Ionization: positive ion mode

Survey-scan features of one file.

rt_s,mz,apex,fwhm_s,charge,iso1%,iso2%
1009,471.368,8.7e1,7,-,-,-
1009,653.544,7.7e1,4,-,-,-
1009,429.323,7.7e1,12,-,-,-
1009,427.397,7.2e1,12,-,-,-
1009,537.512,1.9e2,5,-,-,-
1009,543.446,1.7e2,11,-,-,-
1009,690.673,1.4e2,8,-,-,-
1009,476.415,1.4e2,31,-,-,-
1009,597.499,1.3e2,8,-,-,-
1009,501.403,1.3e2,5,-,-,-
1009,610.514,1.1e2,7,-,-,-
1009,696.617,1.1e2,11,-,-,-
1009,746.565,1.0e2,10,-,-,-
1009,433.355,9.4e1,13,-,-,-
1009,717.566,7.6e1,7,-,-,-
1009,688.537,6.4e1,5,-,-,-
1009,355.298,6.0e1,7,-,-,-
1009,500.514,5.3e1,8,-,-,-
1009,352.305,5.1e1,11,-,-,-
1009,414.289,4.6e1,5,-,-,-
1010,544.485,1.5e2,7,-,-,-
1010,513.416,1.5e2,9,-,-,-
1010,481.445,1.4e2,7,-,-,-
1010,497.384,1.0e2,7,-,-,-
1010,582.489,9.7e1,4,-,-,-
1010,555.565,9.4e1,4,-,-,-
1010,497.486,9.3e1,6,-,-,-
1010,456.445,7.0e1,11,-,-,-
1010,832.647,5.9e1,8,-,-,-
1010,363.295,5.3e1,6,-,-,-
1010,557.462,1.8e2,29,-,-,-
1010,658.624,1.5e2,8,-,-,-
1010,545.468,1.5e2,5,-,-,-
1010,568.472,1.5e2,12,-,-,-
1010,439.393,1.2e2,8,-,-,-
1010,403.305,1.1e2,33,-,-,-
1010,611.626,9.3e1,10,-,-,-
1010,406.340,6.9e1,5,-,-,-
1010,444.350,6.5e1,3,-,-,-
1010,653.676,6.1e1,8,-,-,-
1010,703.692,5.8e1,8,-,-,-
1010,352.310,5.0e1,4,-,-,-
1010,920.702,5.0e1,6,-,-,-
1011,624.630,1.8e2,10,-,-,-
1011,493.445,1.7e2,19,-,-,-
1011,584.494,1.5e2,6,-,-,-
1011,410.355,1.5e2,14,-,-,-
1011,613.528,1.5e2,6,-,-,-
1011,692.687,1.1e2,8,-,-,-
1011,425.380,1.1e2,9,-,-,-
1011,665.674,9.0e1,8,-,-,-
1011,790.609,7.6e1,4,-,-,-
1011,483.374,7.2e1,4,-,-,-
1011,513.523,6.8e1,7,-,-,-
1011,420.357,6.0e1,11,-,-,-
1011,431.336,5.5e1,6,-,-,-
1011,767.670,3.9e1,3,-,-,-
1011,607.590,1.9e2,17,-,-,-
1011,479.426,1.8e2,49,-,-,-
1011,626.554,1.7e2,18,-,-,-
1011,531.455,1.6e2,4,-,-,-
1011,543.456,1.5e2,6,-,-,-
1011,595.598,1.5e2,6,-,-,-
1011,516.450,1.4e2,8,-,-,-
1011,515.420,1.3e2,9,-,-,-
1011,583.483,1.1e2,11,-,-,-
1011,366.323,8.4e1,14,-,-,-
1011,788.618,7.1e1,5,-,-,-
1011,458.370,6.7e1,13,-,-,-
1011,693.554,6.4e1,8,-,-,-
1011,383.332,6.4e1,10,-,-,-
1011,612.648,5.8e1,5,-,-,-
1011,705.700,5.7e1,3,-,-,-
1012,401.295,1.8e2,5,1,33,-
1012,672.634,1.6e2,8,-,-,-
1012,699.599,1.4e2,10,-,-,-
1012,652.668,1.3e2,13,-,-,-
1012,435.370,1.1e2,20,-,-,-
1012,417.319,8.8e1,11,-,-,-
1012,395.337,8.3e1,9,-,-,-
1012,556.577,8.1e1,15,-,-,-
1012,528.541,7.2e1,4,-,-,-
1012,619.588,1.7e2,16,-,-,-
1012,525.509,1.7e2,14,-,-,-
1012,589.543,1.7e2,8,-,-,-
1012,678.676,1.6e2,10,1,50,-
1012,623.617,1.4e2,14,-,-,-
1012,540.436,1.0e2,5,-,-,-
1012,661.642,9.9e1,4,-,-,-
1012,354.293,7.5e1,19,-,-,-
1012,542.570,6.4e1,4,-,-,-
1012,368.317,5.7e1,11,-,-,-
1012,732.721,5.3e1,7,-,-,-
1013,517.446,1.5e2,9,-,-,-
1013,357.264,9.8e1,5,-,-,-
1013,413.283,8.3e1,3,-,-,-
1013,661.506,7.9e1,6,-,-,-
1013,639.659,7.2e1,6,-,-,-
1013,426.403,6.9e1,6,-,-,-
1013,717.700,5.4e1,10,-,-,-
